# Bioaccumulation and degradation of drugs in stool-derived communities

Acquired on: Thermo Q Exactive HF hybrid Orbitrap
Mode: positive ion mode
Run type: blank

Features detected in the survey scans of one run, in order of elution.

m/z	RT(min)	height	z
318.9077	1.01	7.9e4	-
98.0139	1.01	5.5e4	-
366.7978	1.01	5.4e4	-
115.1232	1.03	2.5e5	-
304.9165	1.03	9.5e4	-
254.1401	1.03	6.7e4	-
146.0602	1.03	6.3e4	-
357.8769	1.03	5.8e4	-
196.1867	1.03	5.8e4	-
224.9886	1.03	5.4e4	-
385.2453	1.03	5.0e4	-
110.5221	1.03	3.0e5	-
320.8842	1.03	2.1e5	-
144.0656	1.03	8.7e4	-
222.0163	1.03	8.6e4	-
363.1721	1.03	8.0e4	-
195.1382	1.03	5.4e4	-
125.1075	1.04	2.4e5	-
372.9781	1.04	1.2e5	-
223.0537	1.04	1.0e5	-
197.1674	1.04	8.4e4	-
201.9991	1.04	8.0e4	-
350.3267	1.04	6.9e4	-
69.0704	1.04	6.9e4	-
322.8832	1.04	6.8e4	-
153.1022	1.04	6.1e4	-
171.1380	1.05	9.2e4	-
121.0844	1.05	9.0e4	-
358.9626	1.05	7.3e4	-
138.1026	1.05	6.9e4	-
137.9985	1.05	5.1e4	-
310.8551	1.05	4.6e4	-
184.9893	1.06	1.1e5	-
182.9691	1.06	8.4e4	-
282.9105	1.06	7.4e4	-
196.1193	1.06	7.0e4	-
83.0860	1.06	6.5e4	-
124.1123	1.06	6.2e4	-
215.9800	1.06	1.3e5	-
219.1574	1.06	1.1e5	-
309.2270	1.06	7.5e4	-
157.1336	1.06	6.4e4	-
169.1224	1.06	4.3e4	-
209.1536	1.07	8.8e4	-
190.9784	1.07	6.3e4	-
132.1300	1.07	6.2e4	-
194.0813	1.07	6.1e4	-
90.5074	1.07	5.1e4	-
267.1720	1.08	9.5e4	-
235.1540	1.08	7.6e4	-
110.5188	1.08	6.5e4	-
183.6809	1.08	6.1e4	-
178.1226	1.08	5.7e4	-
189.1420	1.08	2.1e5	-
196.1591	1.08	1.6e5	-
216.0956	1.08	1.3e5	-
261.8897	1.08	5.3e4	-
128.1071	1.09	5.2e5	-
99.0140	1.09	1.7e5	-
214.1018	1.09	1.4e5	-
139.0502	1.09	1.1e5	-
77.0395	1.09	1.0e5	-
168.9196	1.09	6.6e4	-
169.0970	1.09	5.9e4	-
149.1172	1.09	5.6e4	-
318.8867	1.10	5.5e5	-
254.1610	1.10	8.0e4	-
156.1019	1.10	7.0e4	-
182.9993	1.10	1.0e5	-
205.0173	1.10	7.5e4	-
126.0774	1.10	6.2e4	-
309.8953	1.10	5.5e4	-
139.0948	1.11	2.6e5	-
277.8605	1.11	9.4e4	-
203.1391	1.11	6.8e4	-
344.2283	1.11	5.7e4	-
96.0811	1.11	5.4e4	-
69.0704	1.11	5.3e4	-
129.0660	1.12	2.1e5	-
294.2065	1.12	9.2e4	-
271.1666	1.12	7.5e4	-
109.1015	1.12	5.9e4	-
129.1024	1.12	5.8e4	-
449.8137	1.12	5.1e4	-
103.9559	1.12	2.3e5	-
171.0988	1.12	1.1e5	-
212.1182	1.12	8.1e4	-
127.0868	1.12	8.0e4	-
198.1491	1.12	7.3e4	-
226.1803	1.12	6.9e4	-
82.0656	1.12	6.4e4	-
114.1280	1.12	5.9e4	-
139.0755	1.12	5.7e4	-
163.0952	1.12	4.5e4	-
182.9768	1.13	2.5e5	-
183.0296	1.13	1.3e5	-
142.0864	1.13	1.1e5	-
155.1179	1.13	1.0e5	-
139.0731	1.13	9.5e4	-
201.9991	1.13	8.1e4	-
187.9847	1.13	8.1e4	-
190.0974	1.13	5.4e4	-
182.2934	1.13	5.1e4	-
143.1261	1.13	5.0e4	-
208.1544	1.14	1.5e5	-
150.1278	1.14	8.5e4	-
159.1210	1.14	7.4e4	-
424.3630	1.14	7.1e4	-
101.1076	1.14	7.0e4	-
190.9784	1.14	7.0e4	-
345.8477	1.14	6.5e4	-
196.1612	1.14	1.5e5	-
232.0268	1.14	9.5e4	-
132.0962	1.14	8.3e4	-
214.1053	1.14	7.5e4	-
182.9692	1.14	7.1e4	-
185.0923	1.14	7.0e4	-
201.9759	1.14	7.0e4	-
113.0599	1.14	5.3e4	-
168.1385	1.14	4.9e4	-
142.9620	1.15	2.3e5	-
394.3528	1.15	7.7e4	-
139.0502	1.16	9.2e4	-
188.1069	1.16	5.7e4	-
99.0920	1.16	5.2e4	-
141.0660	1.16	5.0e4	-
194.0813	1.17	5.7e4	-
140.9912	1.17	5.5e4	-
153.1023	1.17	5.1e4	-
465.7912	1.17	4.9e4	-
196.1801	1.17	1.5e5	-
77.0393	1.17	1.3e5	-
345.8945	1.17	1.2e5	-
179.0638	1.17	1.0e5	-
231.1704	1.17	8.6e4	-
380.3372	1.17	6.3e4	-
212.1646	1.17	5.6e4	-
214.1016	1.18	1.4e5	-
240.9906	1.18	9.0e4	-
271.1666	1.18	7.9e4	-
322.8835	1.18	7.7e4	-
182.0223	1.18	7.3e4	-
83.0860	1.18	6.9e4	-
201.9989	1.18	6.5e4	-
126.0914	1.18	6.0e4	-
246.2429	1.18	5.8e4	-
200.9724	1.18	5.6e4	-
169.0858	1.18	5.1e4	-
214.1095	1.18	4.6e4	-
170.0965	1.19	8.1e4	-
214.1490	1.19	8.0e4	-
287.9802	1.19	7.9e4	-
536.1652	1.19	6.9e4	-
505.7489	1.19	6.0e4	-
168.9196	1.19	5.5e4	-
140.0431	1.19	1.2e5	-
126.1367	1.20	1.1e5	-
185.1649	1.21	7.8e4	-
152.1071	1.21	7.2e4	-
280.1626	1.21	6.9e4	-
264.8729	1.21	6.9e4	-
181.1224	1.21	6.2e4	-
137.0710	1.21	5.8e4	-
539.1498	1.21	5.4e4	-
123.0919	1.21	4.0e5	1
156.1384	1.21	3.7e5	-
663.4538	1.21	2.1e5	-
202.9751	1.21	1.2e5	-
216.0952	1.21	1.2e5	-
210.1966	1.21	9.4e4	-
109.1015	1.21	8.8e4	-
190.9670	1.21	7.5e4	-
201.9991	1.21	7.3e4	-
230.2479	1.21	7.2e4	-
157.1336	1.21	6.8e4	-
199.1694	1.21	6.6e4	-
350.3265	1.21	6.4e4	-
256.1756	1.21	6.0e4	-
452.3947	1.21	4.9e4	-
230.1751	1.21	3.9e4	-
137.1074	1.22	1.3e5	-
180.1021	1.22	7.1e4	-
159.0304	1.22	6.0e4	-
386.8743	1.23	7.9e4	-
112.0509	1.23	6.2e4	-
82.0656	1.23	6.0e4	-
89.1158	1.23	4.1e5	-
192.1020	1.23	8.9e4	-
183.0325	1.23	8.6e4	-
138.0550	1.23	8.4e4	-
161.1173	1.23	5.5e4	-
189.1486	1.24	5.3e4	-
200.9723	1.24	4.4e4	-
196.1803	1.25	1.5e5	-
69.0704	1.25	6.0e4	-
96.9722	1.25	5.2e4	-
241.0018	1.25	1.0e5	-
308.8580	1.25	9.3e4	-
117.0912	1.25	8.4e4	-
117.0742	1.25	6.8e4	-
201.9758	1.25	5.9e4	-
393.2199	1.25	5.3e4	-
143.1261	1.25	5.0e4	-
306.9015	1.25	5.0e4	-
101.1076	1.25	4.1e4	-
196.1544	1.26	8.4e4	-
155.9856	1.26	5.4e4	-
330.9312	1.26	5.4e4	-
183.0012	1.26	5.4e4	-
182.9694	1.26	5.1e4	-
182.1540	1.27	3.7e5	-
142.9611	1.27	2.2e5	-
182.9622	1.27	5.6e4	-
120.0257	1.27	4.8e4	-
103.0545	1.27	4.1e4	-
566.5699	1.28	1.8e5	-
91.0587	1.28	8.6e4	-
264.1961	1.28	6.2e4	-
99.0140	1.28	9.9e4	-
196.2197	1.28	9.5e4	-
209.1537	1.28	9.2e4	-
109.5218	1.28	8.7e4	-
132.1298	1.28	6.2e4	-
102.1471	1.28	4.7e4	-
222.1856	1.28	4.2e4	-
113.0600	1.28	4.1e4	-
139.0503	1.29	1.1e5	-
77.0395	1.29	1.0e5	-
231.1434	1.29	7.5e4	-
168.1384	1.29	7.2e4	-
272.1504	1.29	6.9e4	-
190.0976	1.29	5.8e4	-
351.2355	1.29	5.7e4	-
322.8833	1.29	5.5e4	-
221.1385	1.29	5.5e4	-
249.2062	1.29	5.2e4	-
118.0685	1.29	5.1e4	-
709.5144	1.29	4.8e4	-
172.1526	1.30	1.2e5	-
214.0347	1.30	7.5e4	-
196.1212	1.30	7.3e4	-
208.1811	1.30	4.2e4	-
110.5221	1.30	1.7e5	-
153.0912	1.30	5.5e4	-
180.1746	1.30	4.3e4	-
183.0316	1.31	1.1e5	-
197.1675	1.31	7.9e4	-
214.1490	1.31	7.8e4	-
150.1278	1.31	7.2e4	-
114.1279	1.31	6.9e4	-
196.1613	1.32	1.2e5	-
134.1067	1.32	5.2e4	-
201.9990	1.32	7.0e4	-
406.3293	1.32	6.3e4	-
356.2800	1.32	5.4e4	-
102.1090	1.32	5.2e4	-
170.1540	1.33	5.5e5	1
196.1188	1.33	1.1e5	-
309.2273	1.33	7.5e4	-
243.0177	1.33	6.9e4	-
393.2200	1.33	6.1e4	-
291.8848	1.33	5.5e4	-
207.1593	1.33	4.5e4	-
136.0217	1.34	2.3e5	-
153.1275	1.34	1.2e5	-
216.0951	1.34	1.2e5	-
271.1665	1.34	5.9e4	-
245.1287	1.34	5.7e4	-
190.1227	1.34	5.7e4	-
173.1285	1.34	5.6e4	-
168.9197	1.34	5.5e4	-
187.9847	1.34	5.5e4	-
213.9831	1.34	3.1e5	-
108.0447	1.34	9.9e4	-
267.1720	1.34	8.7e4	-
160.9693	1.34	4.8e4	-
181.1337	1.34	4.8e4	-
218.9813	1.35	1.0e5	-
214.1055	1.35	8.3e4	-
148.1122	1.35	6.5e4	-
107.5176	1.35	6.3e4	-
183.1130	1.35	5.2e4	-
194.1178	1.35	4.2e4	-
438.3789	1.36	7.4e4	-
102.0665	1.36	5.2e4	-
311.1855	1.36	4.9e4	-
201.9987	1.36	4.8e4	-
125.0822	1.37	1.6e5	-
77.0395	1.37	1.4e5	-
117.1024	1.37	9.8e4	-
81.0452	1.37	6.9e4	-
196.2221	1.37	6.7e4	-
103.0545	1.37	5.6e4	-
188.1283	1.37	5.4e4	-
288.1959	1.37	4.7e5	1
249.1347	1.37	1.7e5	-
282.2065	1.37	1.6e5	-
185.1149	1.37	1.3e5	-
179.1431	1.37	1.2e5	-
203.1262	1.37	9.3e4	-
140.0707	1.37	7.0e4	-
163.0977	1.37	7.0e4	-
199.0803	1.37	6.5e4	-
171.9931	1.37	6.3e4	-
212.1493	1.37	5.9e4	-
179.1278	1.37	5.6e4	-
184.1333	1.37	5.3e4	-
148.0870	1.37	5.3e4	-
199.1441	1.37	5.2e4	-
350.3265	1.37	5.2e4	-
235.1692	1.37	4.5e4	-
144.1384	1.38	1.5e5	-
95.0607	1.38	8.1e4	-
124.1122	1.38	7.8e4	-
173.9600	1.38	6.1e4	-
134.0449	1.38	5.8e4	-
127.1119	1.38	5.3e4	-
122.0715	1.38	4.9e4	-
139.0501	1.39	1.1e5	-
182.9711	1.39	5.7e4	-
134.0602	1.39	5.0e4	-
159.1210	1.39	9.4e4	-
139.9976	1.39	8.1e4	-
153.0911	1.39	5.7e4	-
149.1173	1.39	5.4e4	-
222.0163	1.39	5.2e4	-
112.0396	1.39	4.6e4	-
110.5220	1.40	1.6e5	-
385.3507	1.40	1.5e5	-
193.9593	1.40	1.4e5	-
429.4053	1.40	8.9e4	-
194.0813	1.40	6.5e4	-
226.1803	1.40	6.3e4	-
249.2063	1.40	6.1e4	-
210.1702	1.40	5.7e4	-
133.9271	1.40	5.6e4	-
191.1280	1.40	5.1e4	-
191.9622	1.41	4.0e5	-
680.4807	1.41	3.5e5	-
538.5389	1.41	1.7e5	-
280.1626	1.41	7.4e4	-
310.2225	1.41	6.3e4	-
168.1384	1.41	6.1e4	-
153.1023	1.41	5.7e4	-
108.0739	1.41	5.5e4	-
178.0355	1.41	5.5e4	-
189.1486	1.41	5.4e4	-
208.1812	1.41	3.9e4	-
231.1704	1.41	1.0e5	-
207.0878	1.41	8.2e4	-
189.1234	1.41	6.6e4	-
709.5155	1.41	5.7e4	-
189.1135	1.41	5.5e4	-
408.3684	1.41	5.1e4	-
211.1694	1.41	4.8e4	-
293.1958	1.42	5.2e4	-
161.1173	1.42	4.9e4	-
263.0244	1.42	4.8e4	-
181.1335	1.42	4.5e4	-
89.0713	1.43	8.5e4	-
190.0976	1.43	6.6e4	-
304.9166	1.43	6.2e4	-
198.1338	1.43	5.1e4	-
134.1062	1.43	4.3e4	-
196.1613	1.43	1.4e5	-
139.9975	1.43	1.1e5	-
433.2414	1.43	6.2e4	-
148.1121	1.43	5.6e4	-
154.0863	1.43	5.2e4	-
169.0971	1.43	4.9e4	-
681.4835	1.44	1.5e5	-
295.8710	1.44	7.7e4	-
201.9989	1.44	7.1e4	-
310.8554	1.44	6.7e4	-
133.0319	1.44	6.4e4	-
124.1134	1.44	5.0e4	-
393.2198	1.44	4.7e4	-
185.0923	1.45	7.1e4	-
420.3187	1.45	6.7e4	-
186.1125	1.45	5.0e4	-
183.1017	1.45	7.3e4	-
358.9623	1.45	6.4e4	-
112.1124	1.45	5.2e4	-
109.5218	1.45	5.0e4	-
262.1803	1.46	1.1e5	-
214.0802	1.47	1.6e5	-
168.1231	1.47	9.0e4	-
197.1675	1.47	8.2e4	-
69.0704	1.47	5.5e4	-
319.8888	1.47	4.8e4	-
384.3473	1.48	5.9e5	-
193.1085	1.48	1.6e5	-
214.0322	1.48	1.1e5	-
99.0140	1.48	8.8e4	-
214.0706	1.48	7.3e4	-
196.0482	1.48	6.2e4	-
286.8923	1.48	5.9e4	-
82.0656	1.48	5.7e4	-
206.0669	1.48	5.6e4	-
344.2282	1.48	5.6e4	-
